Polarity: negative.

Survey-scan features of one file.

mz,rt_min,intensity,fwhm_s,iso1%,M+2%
352.840,18.30,2.2e1,10,-,-
583.546,18.30,2.2e1,16,-,-
443.663,18.32,2.8e1,24,-,-
662.484,18.32,2.6e1,5,-,-
219.819,18.32,1.6e1,7,-,-
402.696,18.33,3.4e1,7,-,-
456.664,18.33,3.3e1,11,-,-
400.692,18.33,2.8e1,8,-,-
395.690,18.33,2.4e1,7,-,-
648.482,18.33,1.7e1,9,-,-
668.509,18.35,2.7e1,7,-,-
826.397,18.35,1.5e1,7,-,-
598.554,18.37,2.9e1,8,-,-
672.520,18.37,2.5e1,9,-,-
166.885,18.37,2.4e1,27,-,-
677.489,18.37,1.5e1,11,-,-
445.672,18.38,3.7e1,13,-,-
597.549,18.38,3.3e1,8,-,-
504.591,18.38,3.0e1,13,-,-
356.710,18.38,2.8e1,8,-,-
688.505,18.38,2.6e1,9,-,-
298.778,18.40,3.8e1,11,-,-
533.691,18.40,2.8e1,14,-,-
403.709,18.40,2.0e1,12,-,-
510.602,18.42,3.3e1,6,-,-
297.788,18.42,2.2e1,9,-,-
520.596,18.42,2.2e1,11,-,-
220.828,18.43,2.5e1,9,-,-
558.627,18.43,2.1e1,8,-,-
220.819,18.45,2.3e1,19,-,-
444.664,18.47,2.9e1,20,-,-
591.541,18.47,2.4e1,7,-,-
299.773,18.49,3.4e1,7,-,-
394.816,18.49,3.3e1,19,-,-
148.895,18.49,1.7e1,37,-,-
448.657,18.50,3.6e1,6,-,-
246.850,18.50,2.7e1,15,-,-
681.565,18.50,2.3e1,10,-,-
312.784,18.50,2.1e1,10,-,-
626.606,18.50,1.5e1,6,-,-
651.491,18.52,2.3e1,8,-,-
146.931,18.52,2.1e1,14,-,-
581.547,18.54,2.2e1,7,-,-
418.672,18.54,2.0e1,14,-,-
220.824,18.55,2.8e1,11,-,-
379.700,18.55,2.2e1,11,-,-
599.552,18.55,2.2e1,11,-,-
478.667,18.55,1.9e1,9,-,-
783.480,18.55,1.5e1,9,-,-
363.706,18.57,3.8e1,10,-,-
439.655,18.57,2.5e1,22,-,-
143.895,18.57,2.0e1,6,-,-
375.698,18.57,1.7e1,10,-,-
389.816,18.57,1.5e1,11,-,-
701.508,18.57,1.4e1,10,-,-
590.557,18.59,2.8e1,9,-,-
393.809,18.59,2.2e1,8,-,-
592.560,18.60,2.9e1,16,-,-
217.823,18.60,2.6e1,7,-,-
538.705,18.60,2.5e1,8,-,-
438.665,18.60,2.3e1,10,-,-
513.598,18.60,2.2e1,11,-,-
140.895,18.60,2.0e1,10,-,-
563.612,18.60,1.4e1,11,-,-
625.548,18.60,1.3e1,6,-,-
452.666,18.62,3.4e1,9,-,-
594.536,18.62,2.1e1,14,-,-
400.706,18.62,2.1e1,14,-,-
163.884,18.62,2.0e1,18,-,-
189.883,18.62,1.4e1,7,-,-
242.853,18.64,2.6e1,14,-,-
521.574,18.64,1.7e1,7,-,-
314.769,18.64,1.5e1,11,-,-
441.673,18.66,2.2e1,20,-,-
503.592,18.66,2.1e1,10,-,-
166.887,18.66,1.9e1,9,-,-
322.746,18.66,1.9e1,6,-,-
451.748,18.66,1.9e1,9,-,-
600.535,18.66,1.9e1,7,-,-
598.554,18.66,1.7e1,10,-,-
214.817,18.66,1.7e1,8,-,-
652.494,18.66,1.7e1,11,-,-
488.647,18.67,2.0e1,7,-,-
392.694,18.67,1.3e1,7,-,-
793.439,18.69,1.3e1,12,-,-
312.780,18.71,2.4e1,11,-,-
220.820,18.71,2.1e1,12,-,-
142.891,18.71,1.5e1,10,-,-
366.713,18.72,3.4e1,9,-,-
450.657,18.72,3.2e1,14,-,-
452.654,18.72,2.5e1,8,-,-
246.850,18.72,1.7e1,6,-,-
214.823,18.74,2.0e1,10,-,-
581.597,18.74,1.9e1,7,-,-
535.695,18.74,1.7e1,8,-,-
393.825,18.74,1.4e1,8,-,-
237.867,18.74,1.3e1,9,-,-
453.674,18.76,2.9e1,9,-,-
447.669,18.76,2.7e1,5,-,-
502.604,18.76,1.9e1,10,-,-
395.715,18.76,1.7e1,8,-,-
416.666,18.76,1.5e1,13,-,-
144.891,18.77,3.0e1,13,-,-
392.809,18.77,2.8e1,17,-,-
508.594,18.77,2.5e1,12,-,-
287.768,18.77,2.3e1,9,-,-
510.598,18.79,2.8e1,17,-,-
217.822,18.79,2.7e1,10,-,-
504.599,18.79,2.6e1,10,-,-
456.650,18.79,1.7e1,7,-,-
590.547,18.79,1.6e1,7,-,-
691.482,18.79,1.2e1,6,-,-
360.709,18.81,3.8e1,20,-,-
390.814,18.81,3.0e1,33,-,-
394.822,18.81,2.9e1,7,-,-
448.665,18.81,2.6e1,14,-,-
678.553,18.81,2.5e1,9,-,-
389.810,18.81,1.7e1,6,-,-
503.584,18.81,1.6e1,16,-,-
514.620,18.83,2.3e1,12,-,-
146.931,18.83,2.1e1,10,-,-
245.806,18.83,1.4e1,10,-,-
261.821,18.83,1.1e1,9,-,-
445.670,18.84,2.2e1,11,-,-
102.939,18.84,2.0e1,10,-,-
278.788,18.84,1.5e1,6,-,-
187.885,18.84,1.4e1,5,-,-
247.930,18.86,2.8e1,42,-,-
166.887,18.86,2.5e1,10,-,-
507.601,18.86,2.4e1,6,-,-
309.774,18.86,2.3e1,9,-,-
243.846,18.86,2.0e1,13,-,-
184.884,18.86,1.8e1,24,-,-
272.786,18.86,1.8e1,7,-,-
357.705,18.88,2.1e1,7,-,-
393.815,18.88,2.1e1,5,-,-
237.862,18.88,1.1e1,18,-,-
363.713,18.89,3.7e1,15,-,-
137.005,18.89,3.2e1,40,-,-
273.793,18.89,1.5e1,14,-,-
358.708,18.91,3.1e1,9,-,-
446.667,18.91,2.9e1,32,-,-
677.578,18.91,2.7e1,4,-,-
202.890,18.91,1.9e1,26,-,-
218.824,18.91,1.9e1,15,-,-
504.602,18.93,2.5e1,4,-,-
322.744,18.93,1.7e1,10,-,-
270.788,18.93,1.5e1,6,-,-
453.663,18.94,2.5e1,10,-,-
396.807,18.94,2.3e1,6,-,-
639.540,18.94,1.6e1,9,-,-
364.707,18.96,3.8e1,16,-,-
492.683,18.98,2.0e1,10,-,-
580.570,18.98,1.4e1,11,-,-
597.553,19.00,2.4e1,4,-,-
367.704,19.01,2.6e1,7,-,-
360.704,19.03,3.2e1,7,-,-
214.823,19.03,1.7e1,11,-,-
219.826,19.03,1.3e1,9,-,-
244.853,19.05,2.6e1,11,-,-
510.615,19.05,1.7e1,7,-,-
602.533,19.05,1.3e1,6,-,-
192.883,19.05,1.2e1,16,-,-
446.660,19.06,2.8e1,11,-,-
260.809,19.06,1.7e1,12,-,-
276.784,19.06,1.6e1,8,-,-
428.663,19.06,1.3e1,7,-,-
439.655,19.08,2.1e1,12,-,-
502.608,19.10,2.3e1,10,-,-
217.819,19.10,2.0e1,9,-,-
539.704,19.10,1.9e1,10,-,-
270.858,19.10,1.8e1,19,-,-
630.599,19.10,1.5e1,9,-,-
645.635,19.10,1.3e1,8,-,-
273.782,19.10,1.2e1,7,-,-
222.822,19.11,1.6e1,11,-,-
287.770,19.11,1.6e1,6,-,-
392.815,19.13,2.9e1,5,-,-
377.698,19.13,2.0e1,8,-,-
599.547,19.13,1.6e1,7,-,-
364.720,19.15,3.7e1,7,-,-
242.857,19.15,2.0e1,17,-,-
322.751,19.15,1.6e1,5,-,-
443.677,19.18,2.2e1,9,-,-
190.882,19.18,2.2e1,16,-,-
441.669,19.18,2.0e1,11,-,-
388.824,19.20,2.3e1,6,-,-
340.844,19.20,2.0e1,12,-,-
148.895,19.20,1.7e1,11,-,-
407.712,19.20,1.7e1,7,-,-
298.783,19.22,3.0e1,11,-,-
309.777,19.22,2.5e1,8,-,-
429.786,19.22,2.2e1,19,-,-
454.647,19.22,1.6e1,7,-,-
222.820,19.22,1.4e1,11,-,-
394.819,19.23,2.4e1,27,-,-
438.658,19.23,1.7e1,10,-,-
365.718,19.27,3.2e1,10,-,-
510.612,19.27,2.7e1,8,-,-
238.864,19.27,1.6e1,7,-,-
